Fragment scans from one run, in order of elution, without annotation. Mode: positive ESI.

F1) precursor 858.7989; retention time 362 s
| mz | Abund |
| ----- | ----- |
| 387.891 | 3 |
| 388.970 | 3 |
| 398.163 | 100 |
| 399.123 | 23 |
| 417.834 | 10 |
| 418.857 | 3 |
| 437.922 | 23 |
| 438.834 | 6 |
| 455.884 | 2 |
| 620.126 | 18 |
| 621.096 | 6 |
| 637.764 | 3 |
| 638.059 | 13 |
| 638.199 | 3 |
| 638.952 | 5 |
| 690.366 | 4 |
| 822.278 | 8 |
| 822.940 | 2 |
| 840.224 | 14 |
| 841.386 | 8 |

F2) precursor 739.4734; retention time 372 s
| mz | Abund |
| ----- | ----- |
| 217.897 | 7 |
| 254.007 | 21 |
| 271.036 | 19 |
| 278.985 | 6 |
| 336.072 | 6 |
| 336.928 | 12 |
| 386.892 | 9 |
| 391.804 | 6 |
| 395.092 | 10 |
| 398.126 | 8 |
| 399.994 | 6 |
| 408.928 | 6 |
| 412.055 | 15 |
| 413.147 | 16 |
| 429.087 | 14 |
| 430.179 | 13 |
| 431.128 | 19 |
| 432.056 | 17 |
| 443.834 | 6 |
| 575.396 | 9 |
| 579.141 | 21 |
| 590.123 | 6 |
| 591.209 | 10 |
| 592.130 | 30 |
| 593.141 | 35 |
| 594.241 | 21 |
| 652.272 | 7 |
| 656.188 | 8 |
| 663.208 | 13 |
| 664.233 | 11 |
| 702.366 | 6 |
| 719.871 | 8 |
| 720.171 | 7 |
| 720.538 | 14 |
| 721.336 | 100 |
| 722.365 | 52 |

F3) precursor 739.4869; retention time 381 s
| mz | Abund |
| ----- | ----- |
| 253.120 | 21 |
| 299.084 | 27 |
| 303.334 | 65 |
| 311.959 | 28 |
| 350.803 | 17 |
| 366.889 | 53 |
| 389.959 | 15 |
| 395.012 | 30 |
| 395.961 | 17 |
| 406.928 | 27 |
| 411.022 | 17 |
| 412.834 | 48 |
| 413.026 | 100 |
| 431.158 | 22 |
| 437.053 | 29 |
| 461.803 | 18 |
| 470.678 | 16 |
| 483.147 | 20 |
| 548.086 | 19 |
| 563.241 | 25 |
| 575.332 | 18 |
| 576.265 | 22 |
| 579.346 | 16 |
| 581.152 | 19 |
| 593.129 | 55 |
| 594.501 | 43 |
| 663.772 | 36 |
| 672.211 | 25 |
| 678.221 | 25 |
| 679.394 | 20 |
| 701.501 | 20 |
| 720.405 | 31 |
| 721.394 | 41 |
| 722.169 | 22 |
| 722.483 | 20 |
| 722.887 | 23 |

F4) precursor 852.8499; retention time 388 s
| mz | Abund |
| ----- | ----- |
| 293.803 | 5 |
| 376.022 | 7 |
| 398.070 | 13 |
| 399.003 | 5 |
| 399.934 | 4 |
| 434.897 | 4 |
| 445.959 | 9 |
| 456.834 | 6 |
| 491.178 | 5 |
| 501.179 | 4 |
| 505.209 | 5 |
| 507.062 | 18 |
| 521.053 | 6 |
| 522.960 | 4 |
| 527.178 | 7 |
| 538.897 | 4 |
| 572.147 | 5 |
| 668.151 | 9 |
| 671.997 | 5 |
| 689.646 | 4 |
| 691.185 | 4 |
| 702.933 | 5 |
| 705.461 | 5 |
| 706.401 | 100 |
| 707.352 | 46 |
| 707.573 | 18 |
| 708.446 | 14 |
| 709.296 | 17 |
| 709.804 | 4 |
| 719.521 | 4 |
| 735.272 | 10 |
| 789.243 | 4 |
| 794.494 | 9 |
| 833.022 | 5 |
| 834.206 | 7 |
| 835.291 | 9 |

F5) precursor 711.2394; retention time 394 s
| mz | Abund |
| ----- | ----- |
| 197.897 | 7 |
| 249.928 | 7 |
| 365.201 | 10 |
| 367.042 | 59 |
| 384.710 | 8 |
| 387.961 | 4 |
| 392.897 | 6 |
| 398.868 | 5 |
| 478.996 | 14 |
| 479.069 | 4 |
| 483.116 | 7 |
| 490.937 | 5 |
| 491.144 | 7 |
| 496.979 | 21 |
| 506.240 | 4 |
| 509.014 | 5 |
| 509.204 | 9 |
| 510.115 | 5 |
| 531.303 | 4 |
| 565.084 | 5 |
| 569.128 | 18 |
| 576.150 | 11 |
| 583.116 | 4 |
| 585.211 | 10 |
| 591.085 | 5 |
| 627.134 | 4 |
| 628.866 | 9 |
| 635.225 | 84 |
| 638.116 | 6 |
| 651.183 | 9 |
| 653.268 | 100 |
| 674.240 | 5 |
| 693.224 | 6 |
| 694.240 | 5 |
| 695.256 | 36 |
| 695.537 | 4 |

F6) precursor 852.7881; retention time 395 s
| mz | Abund |
| ----- | ----- |
| 304.939 | 6 |
| 347.834 | 8 |
| 352.959 | 6 |
| 366.997 | 7 |
| 381.165 | 6 |
| 398.130 | 34 |
| 399.210 | 8 |
| 431.147 | 6 |
| 456.741 | 5 |
| 461.928 | 7 |
| 575.225 | 6 |
| 577.650 | 17 |
| 580.101 | 9 |
| 651.241 | 7 |
| 657.428 | 6 |
| 675.084 | 7 |
| 678.541 | 9 |
| 706.387 | 100 |
| 706.778 | 6 |
| 707.446 | 62 |
| 708.307 | 15 |
| 708.458 | 12 |
| 709.308 | 11 |
| 766.058 | 5 |
| 770.231 | 7 |
| 773.435 | 5 |
| 791.228 | 17 |
| 791.642 | 9 |
| 792.303 | 8 |
| 793.147 | 6 |
| 824.678 | 8 |
| 833.281 | 11 |
| 833.688 | 6 |
| 834.122 | 9 |
| 834.293 | 12 |
| 835.234 | 10 |

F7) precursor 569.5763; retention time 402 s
| mz | Abund |
| ----- | ----- |
| 353.063 | 16 |
| 354.040 | 3 |
| 509.173 | 100 |
| 510.151 | 32 |
| 511.154 | 7 |

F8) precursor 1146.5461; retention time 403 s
| mz | Abund |
| ----- | ----- |
| 351.953 | 10 |
| 352.994 | 2 |
| 367.947 | 25 |
| 386.890 | 5 |
| 435.941 | 19 |
| 436.942 | 3 |
| 532.084 | 5 |
| 540.020 | 4 |
| 541.090 | 4 |
| 541.988 | 2 |
| 597.175 | 3 |
| 598.154 | 7 |
| 599.163 | 8 |
| 600.091 | 100 |
| 601.095 | 44 |
| 602.082 | 3 |
| 663.169 | 4 |
| 722.114 | 4 |
| 790.204 | 4 |
| 1026.499 | 3 |
| 1085.968 | 4 |
| 1087.439 | 3 |
| 1128.214 | 2 |

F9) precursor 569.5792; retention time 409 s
| mz | Abund |
| ----- | ----- |
| 353.040 | 12 |
| 439.033 | 2 |
| 509.159 | 100 |
| 510.132 | 25 |
| 511.168 | 8 |

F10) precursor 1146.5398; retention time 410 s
| mz | Abund |
| ----- | ----- |
| 351.928 | 8 |
| 365.847 | 5 |
| 367.913 | 13 |
| 385.832 | 5 |
| 386.841 | 7 |
| 387.114 | 4 |
| 388.839 | 3 |
| 435.958 | 20 |
| 436.964 | 8 |
| 540.028 | 5 |
| 540.964 | 5 |
| 571.216 | 4 |
| 597.085 | 3 |
| 598.142 | 8 |
| 598.900 | 10 |
| 599.374 | 13 |
| 599.622 | 6 |
| 600.100 | 100 |
| 601.079 | 36 |
| 633.178 | 5 |
| 661.420 | 5 |
| 663.170 | 7 |
| 749.211 | 3 |
| 758.866 | 3 |
| 832.317 | 6 |
| 900.215 | 5 |
| 1023.273 | 3 |
| 1026.302 | 3 |
| 1046.334 | 4 |
| 1062.491 | 3 |
| 1063.107 | 4 |
| 1084.355 | 5 |
| 1086.380 | 4 |
| 1090.401 | 3 |
| 1127.454 | 9 |
| 1128.087 | 5 |

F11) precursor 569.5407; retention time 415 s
| mz | Abund |
| ----- | ----- |
| 352.999 | 15 |
| 443.928 | 2 |
| 509.157 | 100 |
| 510.145 | 27 |
| 511.147 | 5 |

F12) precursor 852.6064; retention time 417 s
| mz | Abund |
| ----- | ----- |
| 398.155 | 35 |
| 399.079 | 12 |
| 485.179 | 8 |
| 509.984 | 10 |
| 571.965 | 9 |
| 579.907 | 10 |
| 583.979 | 9 |
| 597.212 | 9 |
| 598.211 | 20 |
| 599.033 | 21 |
| 600.130 | 19 |
| 604.147 | 11 |
| 615.075 | 70 |
| 616.094 | 69 |
| 617.109 | 45 |
| 618.119 | 30 |
| 644.873 | 9 |
| 657.647 | 9 |
| 668.228 | 17 |
| 687.148 | 10 |
| 706.395 | 100 |
| 707.373 | 29 |
| 708.287 | 12 |
| 708.650 | 10 |
| 755.491 | 10 |
| 762.336 | 10 |
| 788.866 | 11 |
| 791.525 | 11 |
| 807.228 | 9 |
| 808.120 | 15 |
| 815.168 | 13 |
| 818.511 | 9 |
| 833.143 | 13 |
| 833.356 | 16 |
| 834.090 | 12 |
| 836.268 | 16 |

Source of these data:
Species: Fungi
MS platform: amaZon X
Study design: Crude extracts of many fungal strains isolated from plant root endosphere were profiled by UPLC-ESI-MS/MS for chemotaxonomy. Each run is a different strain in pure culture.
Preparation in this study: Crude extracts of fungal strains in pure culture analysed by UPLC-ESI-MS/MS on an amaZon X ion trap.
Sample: method: UPLC-ESI-MS/MS, amaZon X; setting: root endosphere isolate; material: crude extract of pure fungal culture
Project: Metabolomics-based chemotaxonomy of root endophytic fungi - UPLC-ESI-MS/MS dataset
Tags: Endophytes, Fungi
